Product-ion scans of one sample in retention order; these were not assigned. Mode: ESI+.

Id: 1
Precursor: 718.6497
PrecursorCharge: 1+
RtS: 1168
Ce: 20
ions:
  57.0345: 23
  59.0501: 100
  87.0450: 7
  99.0812: 10
  101.0967: 8
  108.0862: 8
  115.0756: 27
  117.0914: 50
  133.0860: 8
  157.1220: 9
  175.1328: 25
  233.1754: 22
  577.5179: 20
  641.1940: 7

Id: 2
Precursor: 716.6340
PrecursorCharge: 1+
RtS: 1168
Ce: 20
ions:
  55.0189: 20
  57.0345: 13
  59.0501: 45
  73.0294: 14
  89.0605: 30
  101.0603: 100
  117.0914: 28
  120.9782: 33
  133.0862: 25
  174.9881: 23
  175.1331: 16
  177.1123: 18
  192.9988: 24
  575.4995: 15

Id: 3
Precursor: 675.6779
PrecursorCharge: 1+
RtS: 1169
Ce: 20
ions:
  59.0501: 100
  60.0533: 7
  99.0814: 7
  101.0966: 7
  115.0756: 22
  115.0869: 41
  117.0914: 71
  175.1327: 35
  176.1361: 10
  233.1748: 23
  265.2511: 7
  361.3194: 12
  379.3318: 61
  397.3430: 33

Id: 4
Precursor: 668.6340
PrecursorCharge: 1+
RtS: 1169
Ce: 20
ions:
  57.0346: 22
  59.0500: 89
  72.9106: 18
  117.0914: 39
  199.1335: 100
  215.1274: 20
  273.1496: 19

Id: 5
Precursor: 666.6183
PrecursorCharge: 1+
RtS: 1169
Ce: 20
ions:
  59.0501: 100
  115.0755: 11
  117.0914: 65
  175.1333: 39
  233.1753: 16
  234.1791: 10
  291.2175: 10
  466.3894: 13
  497.2708: 27
  498.2737: 22
  553.3379: 36
  554.3380: 68
  609.3927: 23
  610.4016: 69

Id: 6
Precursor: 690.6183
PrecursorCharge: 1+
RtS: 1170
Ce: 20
ions:
  57.0344: 11
  59.0501: 62
  115.0758: 12
  117.0912: 42
  129.1023: 69
  130.1059: 11
  133.0854: 9
  171.1386: 16
  175.1332: 20
  233.1746: 12
  393.3477: 55
  394.3498: 100
  411.3564: 28
  412.3609: 41

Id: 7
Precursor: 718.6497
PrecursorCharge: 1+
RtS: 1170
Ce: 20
ions:
  57.0344: 16
  59.0501: 100
  87.0447: 10
  99.0810: 7
  101.0964: 11
  108.0860: 15
  115.0754: 24
  117.0914: 58
  133.0862: 11
  137.1068: 8
  157.1231: 8
  175.1330: 32
  233.1742: 25
  577.5184: 21

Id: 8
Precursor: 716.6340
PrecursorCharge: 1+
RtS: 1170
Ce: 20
ions:
  55.0187: 14
  59.0501: 49
  73.0292: 12
  89.0605: 15
  101.0602: 100
  115.0758: 13
  117.0913: 38
  120.9777: 35
  133.0858: 15
  174.9881: 28
  175.1328: 22
  192.9992: 25
  233.1742: 14
  575.5045: 14

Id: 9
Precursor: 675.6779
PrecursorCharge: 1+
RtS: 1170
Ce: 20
ions:
  57.0344: 11
  59.0501: 100
  71.0669: 96
  89.0606: 8
  115.0757: 16
  115.0870: 51
  117.0914: 74
  175.1331: 43
  176.1360: 9
  233.1752: 18
  265.2517: 9
  361.3221: 13
  379.3315: 72
  397.3446: 29

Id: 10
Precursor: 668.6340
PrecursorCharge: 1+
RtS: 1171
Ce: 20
ions:
  57.0346: 35
  59.0501: 100
  87.0451: 26
  100.1066: 24
  117.0911: 56
  175.1327: 30
  199.1333: 84
  215.1276: 33
  283.2644: 34
  311.2954: 30
  354.1701: 30
  355.2855: 28
  369.2987: 35
  409.3322: 28

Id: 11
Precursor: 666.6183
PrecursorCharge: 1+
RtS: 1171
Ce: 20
ions:
  59.0501: 100
  60.0535: 8
  115.0754: 8
  117.0913: 70
  118.0947: 15
  175.1333: 34
  233.1748: 24
  234.1792: 8
  497.2709: 16
  498.2733: 24
  553.3357: 49
  554.3390: 66
  609.3981: 23
  610.4025: 50

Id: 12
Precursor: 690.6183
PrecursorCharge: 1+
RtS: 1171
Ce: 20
ions:
  57.0345: 10
  59.0501: 70
  87.0448: 16
  115.0760: 14
  117.0914: 39
  129.1026: 62
  133.0864: 11
  171.1376: 25
  175.1326: 28
  233.1755: 17
  393.3475: 76
  394.3508: 100
  411.3588: 34
  412.3623: 37

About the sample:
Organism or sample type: Homo sapiens
Mass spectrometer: Thermo Q Exactive Plus Orbitrap
This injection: clinical group: obese; material: adipose tissue; depot location: Visceral
Project: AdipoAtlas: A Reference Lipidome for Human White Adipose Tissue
